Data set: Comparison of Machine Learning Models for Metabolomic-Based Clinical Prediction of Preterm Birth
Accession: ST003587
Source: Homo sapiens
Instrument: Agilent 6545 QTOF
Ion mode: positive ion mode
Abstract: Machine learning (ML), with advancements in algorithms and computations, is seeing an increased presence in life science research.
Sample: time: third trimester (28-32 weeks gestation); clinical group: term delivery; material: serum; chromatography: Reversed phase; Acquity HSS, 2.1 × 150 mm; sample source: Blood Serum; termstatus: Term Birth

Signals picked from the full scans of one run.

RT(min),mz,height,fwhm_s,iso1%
1.55,395.059,6.0e2,5,-
1.55,124.991,6.0e2,5,-
1.55,422.105,5.3e2,5,-
1.55,378.141,5.2e2,4,-
1.56,320.100,5.3e2,5,-
1.57,154.084,1.4e3,6,-
1.58,109.076,1.5e3,4,-
1.58,183.084,7.9e2,11,-
1.58,83.020,5.6e2,6,-
1.58,128.070,2.8e3,5,-
1.58,190.107,6.1e2,8,-
1.61,176.051,1.6e3,6,-
1.62,98.059,1.1e3,6,-
1.63,138.053,1.8e3,6,-
1.64,246.103,1.7e3,15,-
1.65,246.206,5.2e2,8,-
1.66,150.052,1.9e3,12,-
1.67,251.136,1.3e3,6,-
1.67,154.069,5.2e2,5,-
1.68,152.070,1.5e3,7,-
1.69,247.105,6.8e2,9,-
1.70,225.123,6.3e2,5,-
1.71,165.059,5.6e2,6,-
1.71,88.075,5.3e2,7,-
1.72,116.070,2.7e3,6,-
1.72,204.123,5.8e2,15,-
1.72,172.096,2.4e3,5,-
1.73,166.048,5.9e2,10,-
1.73,162.036,5.4e2,6,-
1.74,191.972,6.7e2,39,-
1.74,237.035,5.8e2,7,-
1.74,363.227,9.4e2,8,-
1.75,226.144,1.7e3,11,-
1.75,253.068,9.9e2,6,-
1.76,213.073,2.8e3,7,12
1.76,197.078,9.0e2,6,-
1.76,133.051,6.6e2,6,-
1.77,198.149,1.1e3,5,-
1.77,175.060,7.3e2,3,-
1.77,269.054,1.4e3,20,-
1.77,77.513,6.2e2,25,-
1.78,155.068,2.0e3,4,-
1.78,97.969,5.5e2,101,-
1.79,155.051,1.2e3,6,-
1.79,179.079,5.9e2,10,-
1.80,216.134,1.0e3,6,-
1.80,184.059,5.7e2,8,-
1.81,193.997,9.0e2,106,-
1.82,344.133,1.5e3,6,-
1.83,203.139,2.9e3,6,-
1.83,95.026,8.2e2,7,-
1.84,242.139,7.7e2,6,-
1.85,151.096,1.2e3,6,-
1.85,235.048,2.0e3,8,-
1.85,201.073,7.8e2,21,-
1.86,147.052,5.1e2,7,-
1.87,261.094,6.5e2,6,-
1.88,143.067,2.1e3,6,-
1.88,187.058,1.2e3,6,-
1.88,118.028,6.9e2,5,-
1.88,264.120,5.5e2,10,-
1.88,255.084,2.3e3,5,-
1.88,157.047,8.1e2,6,-
1.88,116.016,7.0e2,7,-
1.89,314.120,6.9e2,7,-
1.89,105.935,5.9e2,131,-
1.90,275.109,9.9e2,7,-
1.90,259.078,6.0e2,8,-
1.90,293.147,2.2e3,6,-
1.90,220.100,9.5e2,7,-
1.91,210.074,2.0e3,6,-
1.92,189.123,7.4e2,6,-
1.92,269.113,6.4e2,6,-
1.93,196.094,1.7e3,6,-
1.93,223.105,1.5e3,11,-
1.93,269.185,1.0e3,8,-
1.93,171.020,1.3e3,7,-
1.93,90.091,7.3e2,11,-
1.95,231.084,2.2e3,7,-
1.95,277.059,1.4e3,8,-
1.95,93.010,5.3e2,7,-
1.97,181.058,1.0e3,7,-
1.97,124.991,9.3e2,7,-
1.97,167.001,7.5e2,7,-
1.97,113.523,3.4e3,7,-
1.97,189.012,1.4e3,10,-
1.97,141.072,1.0e3,10,-
1.97,359.067,9.1e2,6,-
1.97,204.123,8.0e2,5,-
1.97,242.010,5.8e2,8,-
1.98,217.038,1.1e3,7,-
1.98,100.076,1.0e3,11,-
1.98,246.206,6.2e2,6,-
1.98,289.089,2.1e3,7,-
1.98,166.039,1.4e3,5,20
1.99,231.017,9.0e2,7,-
1.99,273.094,6.9e2,13,-
2.00,162.998,6.3e2,10,-
2.01,114.025,5.9e2,10,-
2.01,247.072,1.7e3,6,-
2.02,217.154,1.8e3,13,17
2.02,183.063,7.8e2,6,-
2.03,239.077,2.1e3,7,20
2.03,261.059,6.5e2,6,-
2.03,321.141,5.3e2,12,-
2.03,418.192,9.1e2,6,-
2.04,185.039,6.4e2,4,-
2.04,253.118,1.2e3,6,-
2.04,88.076,7.1e2,7,-
2.05,224.127,5.2e2,9,-
2.06,246.103,1.3e3,7,21
2.07,188.128,5.7e2,7,-
2.08,144.048,1.9e3,4,-
2.11,252.123,8.1e2,8,-
2.11,174.112,7.5e2,6,-
2.12,189.043,1.6e3,4,-
2.12,118.047,6.3e2,5,-
2.12,276.143,1.9e3,5,-
2.12,212.578,6.1e2,4,-
2.13,158.027,8.5e2,5,-
2.13,128.106,5.3e2,6,-
2.14,127.073,9.9e2,7,-
2.14,122.096,1.4e3,10,-
2.15,91.504,5.3e2,46,-
2.17,187.094,1.7e3,6,-
2.17,227.052,5.8e2,7,-
2.18,191.079,1.3e3,8,-
2.19,101.060,7.7e2,6,-
2.19,132.053,6.2e2,7,-
2.20,155.001,9.3e2,7,-
2.20,247.049,7.8e2,7,-
2.20,210.074,5.7e2,8,-
2.21,186.074,6.4e2,6,-
2.22,124.028,1.1e3,6,-
2.22,98.518,9.5e2,6,-
2.23,162.091,9.9e2,9,-
2.23,139.036,9.8e2,8,-
2.23,320.096,8.4e2,9,-
2.23,99.044,7.0e2,7,-
2.23,167.057,5.5e2,7,-
2.23,267.133,1.1e3,7,-
2.25,157.047,1.8e3,6,-
2.27,171.063,3.0e3,13,-
2.27,204.123,1.1e3,6,-
2.30,213.073,2.1e3,10,16
2.30,78.997,6.4e2,99,-
2.30,247.129,5.4e2,9,-
2.33,214.118,6.7e2,8,-
2.33,228.969,6.0e2,33,-
2.34,149.020,6.0e2,8,-
2.38,164.032,7.9e2,6,-
2.42,111.091,1.7e3,5,-
2.43,130.086,3.0e3,7,-
2.43,157.096,2.9e3,5,-
2.43,239.138,6.1e2,8,-
2.43,367.149,5.4e2,8,-
2.45,152.068,8.1e2,8,-
2.45,144.102,5.6e2,10,-
2.46,224.126,1.1e3,8,-
2.46,136.075,8.5e2,6,-
2.46,209.092,2.3e3,8,-
2.46,163.034,1.6e3,5,-
2.47,305.085,1.1e3,8,-
2.48,138.091,2.6e3,7,-
2.48,195.082,1.3e3,19,-
2.48,168.063,6.9e2,7,-
2.49,215.053,6.4e2,13,-
2.49,201.073,1.7e3,7,-
2.49,227.186,7.1e2,8,-
2.52,283.165,7.1e2,19,-
2.53,243.083,1.7e3,11,-
2.53,306.150,1.2e3,33,-
2.53,471.230,6.8e2,5,-
2.54,72.937,1.2e3,213,-
2.54,107.049,2.9e3,7,-
2.54,149.059,2.6e3,7,-
2.54,282.119,9.6e2,4,-
2.54,102.046,6.3e2,7,-
2.55,91.054,1.5e3,7,-
2.55,95.049,1.1e3,7,-
2.55,225.123,8.8e2,8,-
2.55,93.070,8.6e2,7,-
2.55,172.096,5.5e2,15,-
2.56,131.049,3.0e3,7,10
2.56,188.068,2.0e3,6,-
2.56,105.069,7.1e2,7,-
2.57,210.050,1.7e3,7,16
2.57,77.039,1.0e3,8,-
2.58,328.138,2.3e3,18,-
2.58,122.088,6.0e2,6,-
2.60,189.043,3.6e3,5,-
2.60,118.047,2.0e3,5,-
2.60,124.064,6.2e2,4,-
2.60,92.536,2.2e3,5,-
2.60,87.080,1.3e3,6,-
2.60,113.049,6.5e2,5,-
2.62,175.107,9.1e2,8,-
2.62,310.127,8.3e2,17,-
2.64,227.089,2.1e3,17,-
2.64,185.079,1.7e3,17,-
2.64,90.028,1.0e3,6,-
2.64,184.028,8.1e2,5,-
2.65,221.125,7.6e2,5,-
2.66,199.058,2.2e3,8,-
2.66,224.089,5.5e2,11,-
2.67,203.053,2.0e3,7,-
2.67,214.077,1.2e3,8,-
2.68,182.985,1.0e3,102,-
2.69,173.080,5.3e2,14,-
2.69,158.118,1.1e3,6,-
2.70,90.091,1.5e3,8,-
2.70,237.107,6.2e2,4,-
2.70,215.125,6.1e2,6,-
2.70,204.123,1.4e3,6,-
2.70,285.178,9.0e2,6,-
2.71,261.059,1.9e3,7,-
2.71,114.091,9.8e2,7,-
2.71,239.077,1.1e3,6,-
2.72,125.071,1.0e3,5,-
2.73,192.063,2.3e3,7,-
2.76,181.084,6.9e2,5,-
2.76,270.144,6.2e2,6,-
2.76,186.074,9.2e2,5,-
2.77,187.094,7.9e2,6,-
2.77,165.053,6.0e2,6,-
2.78,261.121,1.7e3,11,-
2.78,146.041,1.2e3,6,-
2.78,120.531,3.2e3,5,-
2.78,279.131,8.7e2,4,-
2.78,97.065,6.3e2,6,-
2.78,217.104,5.8e2,6,-
2.79,125.060,1.9e3,5,-
2.79,245.032,5.9e2,4,-
2.79,180.056,5.8e2,2,-
2.79,365.117,5.5e2,3,-
2.80,326.243,6.7e2,5,-
2.80,240.084,6.2e2,8,-
2.80,139.075,6.2e2,5,-
2.80,291.139,5.7e2,5,-
2.80,195.063,5.6e2,6,-
2.82,164.068,9.9e2,7,-
2.82,242.139,5.8e2,12,-
2.82,184.040,1.6e3,7,-
2.82,240.122,1.3e3,12,-
2.82,185.042,1.0e3,6,-
2.82,205.094,5.5e2,5,-
2.84,321.141,3.2e3,6,-
2.84,307.162,1.8e3,6,-
2.84,334.173,1.7e3,6,-
2.84,185.078,1.4e3,6,-
2.84,299.159,1.1e3,5,-
2.85,224.126,2.3e3,5,13
2.85,216.123,1.1e3,4,-
2.85,147.052,6.5e2,8,-
2.85,102.970,6.2e2,130,-
2.85,320.157,1.5e3,6,-
2.86,144.102,7.7e2,7,-
2.87,171.063,1.9e3,5,-
2.87,123.092,1.1e3,25,-
2.87,182.079,6.0e2,7,-
2.88,224.090,6.8e2,8,-
2.89,167.067,1.7e3,4,-
2.89,215.089,6.2e2,7,-
2.91,200.071,1.4e3,4,-
2.91,128.951,1.1e3,199,-
2.91,133.100,7.6e2,6,-
2.91,185.027,1.4e3,5,-
2.91,90.008,1.0e3,127,-
2.91,156.102,5.8e2,6,-
2.92,319.139,1.1e3,5,-
2.92,191.093,5.2e2,4,-
2.92,302.147,1.1e3,6,-
2.92,244.154,6.5e2,3,-
2.93,342.154,5.4e2,6,-
2.93,130.065,5.8e2,14,-
2.94,259.075,1.3e3,4,-
2.94,102.091,2.2e3,4,-
2.94,243.083,1.4e3,6,-
2.94,209.079,1.0e3,5,-
2.94,198.074,6.0e2,5,-
2.96,164.068,1.3e3,5,-
2.96,219.054,1.1e3,4,-
2.96,233.078,5.5e2,3,-
2.96,279.074,2.3e3,4,-
2.96,107.541,7.9e2,3,-
2.97,181.047,2.1e3,5,-
2.97,116.070,1.7e3,5,-
2.97,155.068,1.0e3,6,-
2.97,130.966,7.6e2,109,-
2.98,138.053,2.9e3,5,-
2.98,117.039,2.5e3,4,-
2.98,264.614,1.1e3,3,53
2.98,158.002,8.3e2,52,-
2.98,87.028,5.2e2,3,-
2.98,223.094,7.2e2,5,-
2.98,273.094,6.4e2,5,-
2.99,125.107,1.5e3,4,-
2.99,212.128,1.1e3,10,-
2.99,220.118,1.7e3,5,-
3.00,242.100,2.4e3,4,-
3.00,379.710,9.8e2,3,44
3.00,206.139,6.0e2,4,-
3.01,84.959,2.8e3,176,-
3.01,253.066,6.9e2,7,-
3.01,244.129,6.9e2,3,-
3.01,211.094,2.2e3,6,-
3.01,395.178,8.2e2,4,-
3.02,245.099,1.5e3,5,-
3.02,121.521,1.3e3,5,-
3.02,437.311,1.3e3,4,28
3.02,171.063,3.2e3,5,-
3.02,180.063,1.3e3,11,-
3.02,207.024,1.2e3,5,-
3.02,337.172,6.4e2,9,-
3.03,305.120,2.4e3,5,14
3.03,223.106,6.6e2,4,-
3.03,147.031,5.5e2,4,-
3.03,122.019,6.8e2,56,-
3.04,226.105,1.2e3,5,-
3.04,289.125,5.2e2,7,-
3.04,173.079,9.5e2,4,-
3.04,146.118,6.5e2,5,-
3.04,231.120,5.8e2,4,-
3.04,225.110,5.1e2,5,-
3.06,572.340,5.7e2,4,-
3.07,167.068,1.5e3,5,-
3.08,201.073,2.0e3,5,-
3.08,192.063,7.1e2,6,-
3.08,257.149,6.8e2,6,-
3.08,268.115,2.1e3,4,-
3.08,257.099,1.6e3,8,-
3.08,334.111,6.8e2,3,-
3.09,229.068,2.4e3,4,13
3.09,185.079,2.4e3,4,-
3.09,125.986,2.3e3,179,-
3.09,239.089,1.4e3,3,-
3.09,130.527,1.2e3,4,-
3.09,271.041,1.2e3,3,-
3.09,279.132,1.0e3,10,-
3.09,151.040,9.9e2,4,-
3.09,156.036,6.4e2,4,-
3.09,293.147,6.3e2,4,-
3.09,212.090,5.7e2,4,-
3.10,132.004,1.2e3,172,-
3.10,169.097,1.6e3,4,-
3.10,144.102,6.4e2,5,-
3.11,279.170,5.2e2,4,-
3.11,323.114,5.1e2,4,-
3.13,263.080,6.3e2,3,-
3.14,253.152,6.7e2,3,-
3.15,171.063,3.2e3,4,-
3.15,225.073,8.9e2,5,-
3.15,219.054,2.8e3,5,-
3.15,107.541,1.2e3,5,-
3.15,87.028,7.5e2,4,-
3.16,133.052,6.2e2,5,-
3.17,183.064,2.3e3,6,-
3.17,224.090,9.9e2,7,-
3.18,471.230,5.1e2,3,-
3.18,287.108,7.0e2,6,-
3.19,319.162,2.5e3,17,-
3.19,195.110,1.9e3,3,-
3.19,235.055,6.4e2,3,-
3.19,178.123,5.9e2,8,-
3.19,257.131,5.2e2,5,-
3.19,227.139,2.7e3,4,-
3.19,270.091,7.1e2,4,-
3.20,337.130,3.5e3,4,14
3.20,155.069,7.3e2,5,-
3.20,135.536,6.2e2,3,-
3.20,258.206,2.9e3,4,17
3.20,102.037,5.6e2,5,-
3.21,146.118,1.4e3,5,-
3.21,193.084,5.7e2,5,-
3.22,185.128,2.9e3,3,-
3.22,247.115,6.5e2,5,-
3.22,380.253,6.3e2,3,-
3.23,100.112,7.2e2,7,-
3.23,239.031,6.2e2,4,-
3.24,137.058,6.6e2,7,-
3.25,208.095,1.2e3,13,-
3.25,143.070,9.9e2,4,-
3.25,165.053,5.1e2,4,-
3.25,211.094,2.7e3,13,-
3.25,215.089,2.0e3,3,-
3.25,214.143,1.0e3,3,-
3.26,261.122,2.2e3,14,-
3.26,259.143,1.1e3,5,-
3.27,286.121,2.2e3,3,-
3.27,283.165,1.1e3,9,-
3.27,237.084,8.4e2,3,-
3.27,140.107,1.3e3,3,-
3.27,268.115,1.2e3,4,-
3.27,201.073,1.2e3,6,-
3.27,472.682,1.0e3,3,43
3.27,335.157,7.5e2,8,-
3.27,164.068,5.2e2,6,-
3.28,491.655,1.8e3,3,36
3.28,966.338,8.4e2,3,-
3.28,165.112,7.7e2,3,-
